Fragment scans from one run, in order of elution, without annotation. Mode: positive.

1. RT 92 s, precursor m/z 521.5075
150.964 (34) / 229.921 (36) / 365.031 (34) / 395.989 (34) / 406.033 (48) / 407.967 (36) / 442.974 (40) / 451.493 (37) / 453.961 (34) / 459.124 (38) / 473.861 (43) / 498.494 (100) / 498.571 (43) / 507.492 (99)

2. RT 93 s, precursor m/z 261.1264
101.065 (17) / 143.996 (86) / 161.130 (38) / 203.035 (100) / 210.976 (44) / 219.051 (46) / 220.744 (5) / 225.146 (35) / 230.080 (62) / 238.958 (47) / 241.917 (50)

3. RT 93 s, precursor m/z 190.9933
105.970 (28) / 108.940 (32) / 116.964 (32) / 125.986 (64) / 126.952 (26) / 139.989 (31) / 143.997 (53) / 145.017 (29) / 147.998 (27) / 149.967 (100) / 151.101 (28) / 167.978 (80) / 179.044 (31) / 190.993 (27)

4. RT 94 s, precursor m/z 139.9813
82.025 (14) / 97.959 (14) / 98.955 (13) / 116.964 (50) / 121.971 (24) / 122.021 (14) / 123.086 (13) / 123.981 (3) / 125.988 (25) / 126.967 (13) / 127.962 (13) / 128.034 (12) / 139.982 (100)

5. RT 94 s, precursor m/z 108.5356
87.002 (88) / 97.030 (100) / 106.041 (73)

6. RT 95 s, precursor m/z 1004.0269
157.045 (24) / 247.929 (28) / 411.883 (23) / 503.525 (27) / 517.192 (30) / 518.169 (29) / 651.115 (20) / 669.856 (29) / 821.912 (23) / 843.599 (23) / 922.000 (52) / 941.479 (23) / 943.990 (100) / 947.950 (21)

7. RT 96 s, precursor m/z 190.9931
97.099 (27) / 105.961 (37) / 108.942 (28) / 125.985 (44) / 130.085 (58) / 143.996 (39) / 144.964 (28) / 146.958 (28) / 149.937 (29) / 149.968 (100) / 151.037 (27) / 156.112 (30) / 167.978 (65) / 168.979 (28)

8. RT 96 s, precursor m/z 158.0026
86.059 (45) / 93.065 (48) / 99.078 (37) / 106.994 (100) / 112.007 (42) / 113.983 (16) / 116.973 (45) / 125.001 (38) / 128.949 (37) / 139.957 (38) / 147.049 (38) / 148.056 (56) / 158.002 (36)

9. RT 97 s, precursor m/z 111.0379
81.031 (57) / 88.021 (89) / 91.031 (42) / 99.016 (50) / 99.034 (11) / 100.032 (61) / 101.117 (28) / 103.961 (41) / 109.031 (100) / 111.039 (97)

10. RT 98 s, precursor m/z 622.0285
158.970 (27) / 225.116 (24) / 245.905 (24) / 259.933 (24) / 407.020 (29) / 443.028 (29) / 465.120 (33) / 467.035 (26) / 473.878 (32) / 477.990 (50) / 519.791 (26) / 520.770 (28) / 591.558 (26) / 622.029 (100)

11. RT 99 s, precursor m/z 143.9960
84.042 (23) / 84.960 (77) / 102.973 (15) / 104.007 (34) / 109.028 (25) / 122.016 (16) / 125.104 (28) / 125.987 (100) / 126.100 (25) / 143.996 (22)

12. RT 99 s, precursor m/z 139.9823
82.026 (49) / 82.105 (9) / 92.112 (12) / 97.959 (18) / 98.957 (30) / 102.970 (9) / 113.094 (10) / 115.975 (17) / 116.964 (13) / 117.886 (16) / 117.966 (19) / 121.969 (25) / 126.958 (12) / 139.981 (100)

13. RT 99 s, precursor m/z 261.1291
78.031 (14) / 99.040 (23) / 130.936 (16) / 143.996 (29) / 149.072 (15) / 162.998 (15) / 165.984 (14) / 204.043 (14) / 206.967 (13) / 211.063 (12) / 221.998 (13) / 234.989 (16) / 246.969 (14) / 261.129 (100)

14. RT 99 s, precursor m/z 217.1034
105.030 (23) / 123.040 (14) / 146.106 (14) / 162.010 (16) / 166.972 (12) / 169.968 (11) / 174.991 (13) / 176.929 (11) / 184.113 (13) / 189.022 (14) / 193.012 (12) / 193.947 (12) / 215.024 (12) / 217.105 (100)

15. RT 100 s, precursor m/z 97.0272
78.998 (94) / 87.004 (100)

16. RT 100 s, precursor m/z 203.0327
82.015 (52) / 97.992 (64) / 101.059 (44) / 121.948 (40) / 124.123 (45) / 143.005 (66) / 144.000 (100) / 162.005 (43) / 163.031 (61) / 180.046 (51) / 184.134 (51) / 185.026 (39) / 191.210 (62) / 192.074 (64)

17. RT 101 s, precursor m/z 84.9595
84.044 (45) / 84.959 (100)

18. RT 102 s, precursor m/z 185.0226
84.959 (61) / 97.992 (53) / 105.037 (57) / 125.987 (100) / 142.960 (42) / 143.996 (96) / 145.024 (52) / 145.053 (49) / 152.021 (50) / 161.972 (45) / 162.017 (53) / 166.061 (56) / 168.109 (47) / 179.041 (43)

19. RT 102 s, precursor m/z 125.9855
83.090 (40) / 84.961 (100) / 85.961 (37) / 124.034 (31) / 125.989 (23)

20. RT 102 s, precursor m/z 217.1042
84.957 (25) / 98.993 (25) / 115.977 (32) / 149.986 (24) / 158.089 (25) / 162.012 (22) / 168.982 (22) / 174.109 (40) / 174.970 (21) / 176.935 (36) / 177.931 (25) / 195.048 (29) / 212.956 (29) / 217.104 (100)

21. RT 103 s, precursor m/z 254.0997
82.950 (65) / 102.097 (54) / 131.976 (45) / 167.010 (44) / 194.077 (50) / 194.948 (45) / 210.056 (56) / 211.020 (49) / 213.938 (68) / 235.117 (50) / 239.146 (87) / 241.115 (46) / 247.995 (46) / 254.102 (100)

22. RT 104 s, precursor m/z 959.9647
257.949 (58) / 283.805 (100) / 377.933 (86) / 389.350 (62) / 501.141 (77) / 545.243 (64) / 547.878 (82) / 565.473 (56) / 601.151 (66) / 612.356 (56) / 693.039 (68) / 774.902 (57) / 824.764 (68) / 957.993 (79)

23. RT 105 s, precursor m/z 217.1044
92.898 (15) / 105.031 (14) / 115.983 (14) / 125.988 (14) / 131.068 (16) / 158.081 (13) / 167.991 (16) / 174.122 (15) / 177.934 (14) / 186.085 (13) / 195.051 (21) / 204.060 (13) / 207.062 (16) / 217.105 (100)

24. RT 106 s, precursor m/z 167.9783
84.963 (31) / 120.978 (30) / 122.969 (31) / 125.987 (32) / 128.020 (35) / 139.851 (34) / 143.965 (30) / 144.962 (41) / 149.968 (79) / 150.981 (33) / 158.066 (30) / 160.039 (30) / 162.010 (34) / 167.976 (100)

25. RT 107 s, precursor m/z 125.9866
84.959 (100) / 103.029 (93) / 109.064 (36) / 109.093 (41) / 116.037 (63) / 125.986 (39)

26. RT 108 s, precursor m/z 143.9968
84.960 (100) / 97.062 (24) / 97.989 (57) / 100.024 (47) / 103.051 (33) / 103.102 (41) / 113.032 (33) / 125.987 (86) / 126.950 (30) / 126.990 (25) / 127.037 (34) / 127.980 (25) / 131.965 (31) / 143.997 (43)

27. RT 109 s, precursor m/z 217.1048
81.069 (19) / 84.962 (22) / 100.026 (16) / 116.005 (21) / 125.139 (24) / 130.966 (16) / 132.051 (20) / 158.099 (17) / 164.127 (16) / 172.069 (19) / 176.937 (17) / 194.942 (17) / 198.039 (17) / 217.106 (100)

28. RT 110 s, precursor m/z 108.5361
87.004 (95) / 97.030 (100) / 99.011 (87)

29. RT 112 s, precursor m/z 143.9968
84.960 (100) / 96.958 (18) / 101.952 (27) / 102.971 (39) / 105.035 (27) / 113.039 (32) / 116.966 (28) / 121.024 (28) / 125.064 (31) / 125.097 (34) / 125.989 (52) / 143.994 (32)

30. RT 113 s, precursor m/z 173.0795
84.958 (100) / 85.031 (56) / 95.088 (42) / 97.992 (51) / 109.100 (47) / 110.005 (42) / 113.060 (45) / 114.091 (45) / 143.994 (52) / 150.010 (72) / 155.108 (79) / 162.020 (55) / 170.108 (44) / 173.078 (72)

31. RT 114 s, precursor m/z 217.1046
87.045 (29) / 96.991 (32) / 144.003 (29) / 147.989 (23) / 152.954 (28) / 161.019 (25) / 172.058 (24) / 176.933 (53) / 177.000 (26) / 183.100 (27) / 187.100 (25) / 194.019 (25) / 212.012 (28) / 217.104 (100)

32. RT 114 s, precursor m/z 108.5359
87.004 (86) / 97.029 (71) / 97.991 (100)

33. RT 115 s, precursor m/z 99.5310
82.013 (42) / 87.002 (10) / 88.021 (100) / 91.022 (60) / 97.029 (78)

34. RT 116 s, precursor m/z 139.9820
81.957 (17) / 82.026 (18) / 84.962 (27) / 95.978 (22) / 97.066 (43) / 97.994 (20) / 98.955 (17) / 116.032 (15) / 116.965 (20) / 121.970 (17) / 126.959 (22) / 133.980 (16) / 134.980 (15) / 139.983 (100)

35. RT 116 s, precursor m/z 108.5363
77.994 (93) / 87.001 (68) / 97.028 (65) / 98.018 (100)

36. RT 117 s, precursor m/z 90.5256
76.514 (21) / 79.015 (100) / 79.522 (62) / 83.186 (9) / 88.023 (98)

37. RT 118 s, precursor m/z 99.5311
79.023 (37) / 80.994 (57) / 87.002 (55) / 88.022 (100) / 95.945 (32) / 97.030 (30) / 97.998 (30)

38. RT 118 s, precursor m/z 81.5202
79.017 (100)

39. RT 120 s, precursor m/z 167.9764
80.945 (43) / 84.961 (72) / 98.985 (35) / 130.971 (43) / 137.093 (29) / 139.985 (66) / 144.000 (36) / 144.968 (38) / 149.959 (28) / 151.032 (32) / 154.972 (33) / 155.101 (31) / 156.045 (37) / 167.978 (100)

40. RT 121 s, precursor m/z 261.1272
143.997 (38) / 144.825 (24) / 168.907 (29) / 175.047 (29) / 201.058 (21) / 203.033 (20) / 207.139 (38) / 211.942 (30) / 225.958 (30) / 233.009 (16) / 244.075 (24) / 245.045 (25) / 256.941 (26) / 261.130 (100)

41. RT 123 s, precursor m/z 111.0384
79.019 (31) / 87.004 (23) / 88.023 (25) / 90.010 (28) / 91.005 (26) / 93.868 (22) / 96.007 (57) / 97.027 (100) / 98.999 (32) / 99.011 (26) / 99.024 (25) / 99.925 (5) / 106.025 (27) / 109.033 (30)

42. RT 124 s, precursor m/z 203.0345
109.106 (64) / 123.057 (39) / 123.119 (70) / 130.086 (92) / 141.050 (94) / 143.997 (74) / 145.933 (46) / 155.986 (45) / 160.993 (50) / 180.024 (100) / 186.055 (61) / 187.974 (59) / 190.156 (46) / 196.993 (42)

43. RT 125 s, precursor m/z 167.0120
84.960 (53) / 105.030 (27) / 113.964 (29) / 124.083 (29) / 125.986 (54) / 126.992 (30) / 137.993 (34) / 143.994 (100) / 146.021 (32) / 148.970 (59) / 149.969 (59) / 151.830 (28) / 152.016 (28) / 163.026 (27)

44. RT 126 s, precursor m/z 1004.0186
268.154 (33) / 278.097 (25) / 346.911 (27) / 487.495 (28) / 520.022 (28) / 585.894 (35) / 638.820 (26) / 658.027 (26) / 677.959 (26) / 755.078 (38) / 779.685 (36) / 943.984 (100) / 944.073 (34) / 949.794 (27)

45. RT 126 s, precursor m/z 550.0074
115.959 (100) / 251.035 (49) / 337.110 (75) / 339.101 (48) / 454.153 (47) / 456.257 (52) / 498.114 (46) / 498.984 (47) / 518.988 (68) / 525.012 (55) / 526.987 (86) / 527.493 (63) / 527.986 (66) / 529.005 (64)

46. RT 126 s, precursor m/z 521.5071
157.961 (66) / 193.980 (67) / 284.989 (67) / 342.238 (62) / 342.916 (100) / 407.156 (61) / 442.484 (93) / 442.978 (64) / 458.941 (65) / 473.056 (68) / 477.238 (70) / 498.494 (96) / 498.987 (61) / 507.481 (76)

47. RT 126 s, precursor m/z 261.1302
84.958 (16) / 143.944 (15) / 162.998 (13) / 183.132 (16) / 195.940 (17) / 198.884 (14) / 202.037 (15) / 203.033 (14) / 221.025 (15) / 230.231 (19) / 235.263 (15) / 239.072 (13) / 239.134 (18) / 261.132 (100)

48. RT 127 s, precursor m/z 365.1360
215.021 (29) / 238.866 (36) / 254.062 (29) / 256.992 (25) / 268.858 (27) / 292.853 (32) / 313.851 (28) / 314.116 (31) / 323.226 (26) / 325.231 (39) / 341.893 (27) / 343.144 (32) / 359.235 (35) / 365.132 (100)

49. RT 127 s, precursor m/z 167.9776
84.960 (41) / 105.963 (23) / 121.971 (22) / 125.983 (41) / 126.004 (23) / 126.950 (17) / 127.948 (17) / 139.978 (47) / 144.962 (19) / 146.031 (24) / 149.973 (22) / 154.969 (20) / 166.082 (18) / 167.974 (100)

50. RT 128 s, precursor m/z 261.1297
143.996 (59) / 166.002 (21) / 174.007 (20) / 180.014 (27) / 199.168 (23) / 203.036 (20) / 215.056 (19) / 218.907 (22) / 220.956 (22) / 225.155 (23) / 230.162 (26) / 235.278 (25) / 249.183 (23) / 261.126 (100)

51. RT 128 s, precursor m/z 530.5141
191.067 (33) / 203.027 (32) / 229.920 (36) / 256.088 (38) / 331.221 (45) / 429.074 (38) / 449.411 (41) / 459.098 (48) / 464.027 (55) / 489.833 (33) / 491.269 (38) / 499.011 (35) / 511.022 (45) / 519.002 (100)

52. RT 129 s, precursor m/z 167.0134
84.960 (100) / 105.032 (29) / 105.053 (41) / 113.028 (28) / 121.973 (62) / 125.985 (79) / 126.044 (41) / 136.965 (33) / 143.995 (68) / 147.974 (36) / 149.965 (39) / 155.068 (29) / 163.031 (35) / 164.079 (30)

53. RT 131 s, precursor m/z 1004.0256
350.948 (26) / 415.421 (25) / 460.462 (40) / 465.665 (39) / 488.782 (28) / 536.969 (37) / 595.791 (27) / 661.894 (29) / 687.257 (29) / 716.553 (37) / 723.445 (27) / 864.141 (34) / 943.996 (100) / 945.000 (54)

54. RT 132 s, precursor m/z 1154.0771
233.078 (100) / 233.130 (20) / 234.081 (33) / 238.958 (16) / 436.898 (16) / 595.864 (19) / 655.984 (15) / 682.725 (18) / 759.400 (16) / 775.261 (15) / 827.124 (23) / 913.392 (15) / 1057.751 (15) / 1059.912 (16)

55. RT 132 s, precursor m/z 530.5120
212.090 (75) / 219.985 (65) / 272.128 (75) / 320.910 (78) / 365.035 (86) / 365.909 (76) / 467.181 (67) / 471.211 (89) / 483.120 (67) / 493.201 (68) / 518.995 (71) / 520.017 (67) / 520.502 (100) / 522.827 (73)

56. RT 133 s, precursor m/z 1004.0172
251.173 (21) / 360.053 (24) / 407.485 (21) / 453.200 (17) / 479.134 (21) / 488.589 (17) / 537.033 (16) / 553.538 (19) / 579.913 (17) / 719.126 (23) / 912.911 (17) / 918.271 (17) / 943.984 (100) / 945.004 (21)

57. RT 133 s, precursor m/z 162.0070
84.960 (46) / 105.035 (50) / 112.990 (40) / 116.015 (47) / 121.969 (44) / 125.099 (54) / 126.046 (52) / 128.061 (39) / 129.044 (50) / 130.048 (61) / 139.983 (100) / 145.017 (47) / 148.994 (58) / 162.008 (78)

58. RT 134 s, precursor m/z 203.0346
97.988 (30) / 105.037 (42) / 116.981 (31) / 130.087 (39) / 139.980 (30) / 143.997 (100) / 144.103 (53) / 161.947 (32) / 161.977 (31) / 162.008 (54) / 162.025 (53) / 169.137 (45) / 186.095 (37) / 193.054 (45)

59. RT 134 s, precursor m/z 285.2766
125.999 (41) / 149.091 (58) / 159.067 (67) / 183.972 (47) / 198.859 (45) / 201.111 (75) / 221.075 (39) / 227.018 (44) / 239.149 (38) / 239.989 (37) / 264.996 (44) / 268.275 (40) / 283.156 (38) / 285.278 (100)

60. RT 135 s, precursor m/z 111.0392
87.003 (35) / 88.001 (34) / 88.023 (100) / 97.026 (62) / 99.015 (54)

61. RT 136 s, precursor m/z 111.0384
79.019 (36) / 88.022 (100) / 90.008 (24) / 91.029 (36) / 97.028 (91) / 97.988 (25) / 99.019 (79) / 102.954 (34) / 104.998 (26) / 109.035 (35)

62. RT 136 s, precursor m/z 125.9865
84.959 (100) / 98.995 (34) / 106.994 (30) / 107.088 (41) / 107.956 (40) / 108.045 (24) / 115.030 (48) / 120.978 (34) / 125.984 (36)

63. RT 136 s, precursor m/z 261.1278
100.076 (59) / 103.075 (67) / 162.012 (62) / 162.043 (78) / 203.039 (76) / 204.020 (75) / 214.145 (70) / 216.084 (62) / 221.963 (75) / 238.968 (66) / 243.036 (71) / 244.936 (100) / 250.934 (62) / 256.951 (62)

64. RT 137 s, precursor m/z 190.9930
116.000 (15) / 120.973 (17) / 130.087 (61) / 144.025 (16) / 149.943 (28) / 151.947 (13) / 165.836 (14) / 167.977 (100) / 172.951 (14) / 179.044 (15) / 182.049 (18) / 185.895 (15) / 188.083 (17) / 188.124 (20)

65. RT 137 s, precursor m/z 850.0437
373.912 (26) / 497.147 (28) / 536.467 (34) / 543.952 (25) / 618.003 (31) / 652.176 (28) / 672.524 (51) / 676.009 (45) / 678.974 (29) / 683.463 (35) / 689.793 (34) / 729.539 (26) / 807.997 (100) / 850.050 (54)

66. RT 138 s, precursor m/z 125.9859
84.959 (100) / 85.961 (20) / 97.009 (32) / 106.033 (17) / 125.989 (32)

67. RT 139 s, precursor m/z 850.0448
228.915 (38) / 234.970 (34) / 348.913 (41) / 388.100 (47) / 422.486 (36) / 471.121 (33) / 543.971 (38) / 675.828 (44) / 675.982 (34) / 736.617 (34) / 774.094 (38) / 807.999 (100) / 809.000 (45) / 850.039 (76)

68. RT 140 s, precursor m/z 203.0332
95.084 (43) / 114.958 (43) / 130.005 (37) / 142.977 (49) / 143.996 (100) / 144.099 (35) / 154.141 (54) / 160.964 (49) / 160.986 (38) / 162.007 (57) / 163.003 (39) / 180.959 (37) / 180.999 (45) / 199.039 (39)

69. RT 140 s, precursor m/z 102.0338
79.018 (52) / 80.032 (2) / 82.017 (8) / 85.108 (10) / 87.986 (3) / 88.023 (100) / 90.017 (8) / 91.027 (11) / 97.030 (28) / 98.032 (7) / 99.994 (2)

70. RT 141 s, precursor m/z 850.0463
236.959 (26) / 245.930 (30) / 299.927 (29) / 356.786 (30) / 404.880 (25) / 408.384 (28) / 411.924 (26) / 492.093 (27) / 675.964 (28) / 679.705 (26) / 740.632 (29) / 807.995 (100) / 809.016 (33) / 850.049 (43)

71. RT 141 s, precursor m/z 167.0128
84.958 (100) / 95.086 (53) / 105.033 (80) / 109.064 (67) / 125.987 (83) / 130.957 (39) / 131.068 (36) / 139.980 (63) / 143.995 (99) / 144.966 (58) / 145.024 (80) / 148.975 (51) / 162.015 (57) / 163.029 (46)

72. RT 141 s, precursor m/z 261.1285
133.017 (16) / 144.003 (18) / 162.007 (18) / 180.983 (19) / 184.985 (16) / 186.109 (20) / 201.005 (22) / 203.029 (20) / 219.968 (21) / 221.033 (15) / 223.113 (26) / 223.143 (19) / 235.965 (19) / 261.132 (100)

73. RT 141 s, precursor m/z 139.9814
82.026 (68) / 97.066 (30) / 116.966 (44) / 119.017 (34) / 121.980 (45) / 125.972 (44) / 126.860 (36) / 129.032 (37) / 139.978 (100)

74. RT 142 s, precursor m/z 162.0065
80.943 (70) / 84.960 (48) / 92.024 (61) / 101.952 (50) / 105.035 (46) / 106.087 (46) / 110.979 (63) / 114.968 (48) / 127.084 (53) / 139.981 (100) / 143.994 (50) / 145.110 (69) / 151.066 (67) / 162.005 (66)

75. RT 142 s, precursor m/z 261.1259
84.958 (25) / 116.004 (29) / 143.998 (43) / 160.984 (32) / 162.008 (25) / 178.999 (25) / 202.009 (27) / 203.030 (53) / 220.024 (24) / 221.146 (26) / 230.074 (27) / 236.959 (26) / 241.111 (36) / 261.129 (100)

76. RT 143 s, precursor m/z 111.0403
77.998 (44) / 79.019 (49) / 87.004 (13) / 88.019 (100) / 90.038 (27) / 96.013 (47) / 97.013 (49) / 97.026 (46) / 99.042 (41) / 109.035 (56)

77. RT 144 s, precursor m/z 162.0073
84.961 (31) / 102.975 (28) / 115.962 (32) / 119.035 (34) / 120.024 (32) / 125.097 (31) / 125.981 (36) / 139.006 (30) / 139.983 (100) / 141.001 (28) / 144.001 (24) / 149.976 (24) / 151.059 (41) / 162.008 (42)

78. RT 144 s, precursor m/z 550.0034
133.970 (50) / 319.150 (46) / 337.104 (60) / 415.778 (47) / 473.056 (70) / 510.504 (53) / 518.996 (77) / 519.487 (47) / 526.010 (45) / 526.475 (61) / 526.984 (100) / 527.491 (54) / 527.991 (47) / 531.517 (53)

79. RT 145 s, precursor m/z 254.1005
87.041 (26) / 133.088 (22) / 134.962 (22) / 135.964 (22) / 166.959 (20) / 172.098 (85) / 173.111 (23) / 194.099 (21) / 212.985 (21) / 214.011 (22) / 239.149 (24) / 244.933 (21) / 251.974 (26) / 254.098 (100)

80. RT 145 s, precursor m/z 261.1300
105.067 (14) / 143.999 (15) / 144.990 (13) / 154.997 (10) / 162.006 (14) / 203.036 (13) / 217.037 (10) / 217.073 (13) / 219.051 (10) / 235.944 (11) / 242.967 (11) / 244.118 (16) / 255.124 (12) / 261.129 (100)

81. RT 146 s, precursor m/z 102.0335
79.017 (79) / 83.012 (8) / 84.962 (11) / 88.022 (100) / 88.111 (3) / 90.017 (16) / 91.029 (20) / 97.031 (10) / 100.036 (12)

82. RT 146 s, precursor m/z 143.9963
84.958 (83) / 88.076 (29) / 97.992 (32) / 98.951 (21) / 104.012 (33) / 108.080 (39) / 120.022 (15) / 122.021 (100) / 125.961 (20) / 125.984 (26) / 126.950 (21) / 134.017 (28) / 143.995 (18)

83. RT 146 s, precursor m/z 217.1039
97.026 (19) / 158.076 (14) / 164.081 (23) / 177.981 (14) / 191.023 (11) / 192.943 (10) / 193.012 (10) / 194.944 (14) / 195.957 (15) / 197.013 (13) / 198.940 (12) / 204.051 (21) / 205.004 (10) / 217.104 (100)

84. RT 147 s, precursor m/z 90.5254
79.019 (85) / 88.022 (100) / 89.024 (18)

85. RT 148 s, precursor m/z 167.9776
84.958 (100) / 105.035 (29) / 107.942 (29) / 125.988 (53) / 126.974 (37) / 126.992 (30) / 128.018 (43) / 144.961 (28) / 146.043 (30) / 149.968 (31) / 157.053 (38) / 164.039 (27) / 165.074 (35) / 167.978 (75)

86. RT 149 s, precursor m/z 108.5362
87.003 (100) / 97.034 (71) / 98.012 (70)

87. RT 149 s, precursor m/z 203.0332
84.961 (64) / 97.990 (75) / 111.058 (61) / 121.999 (72) / 130.084 (41) / 132.969 (54) / 143.995 (100) / 144.103 (44) / 144.997 (42) / 158.997 (59) / 161.001 (77) / 162.008 (82) / 163.025 (48) / 176.013 (46)

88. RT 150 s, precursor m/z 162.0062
84.962 (92) / 105.031 (52) / 125.989 (100) / 139.051 (87) / 139.982 (85) / 140.033 (95) / 142.018 (51) / 144.000 (70) / 144.993 (80) / 145.012 (15) / 147.119 (37) / 150.966 (66)

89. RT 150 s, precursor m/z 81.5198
78.778 (54) / 79.019 (100)

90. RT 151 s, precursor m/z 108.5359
81.033 (100) / 86.013 (92) / 86.028 (60) / 87.006 (76) / 88.022 (85) / 97.026 (72) / 97.987 (69)

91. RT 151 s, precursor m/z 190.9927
84.958 (27) / 87.045 (40) / 116.968 (16) / 117.931 (16) / 128.020 (22) / 130.085 (93) / 131.088 (24) / 148.975 (28) / 149.969 (73) / 150.961 (23) / 153.966 (20) / 167.977 (100) / 168.979 (16) / 182.954 (18)

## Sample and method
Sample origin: Homo sapiens
Instrument: maXis (Bruker Daltonics maXis series)
Preparation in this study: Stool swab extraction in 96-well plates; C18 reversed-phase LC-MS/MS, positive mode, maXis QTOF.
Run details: material: human stool
Study: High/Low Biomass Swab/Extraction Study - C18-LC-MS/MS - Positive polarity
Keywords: HighBiomass, LowBiomass
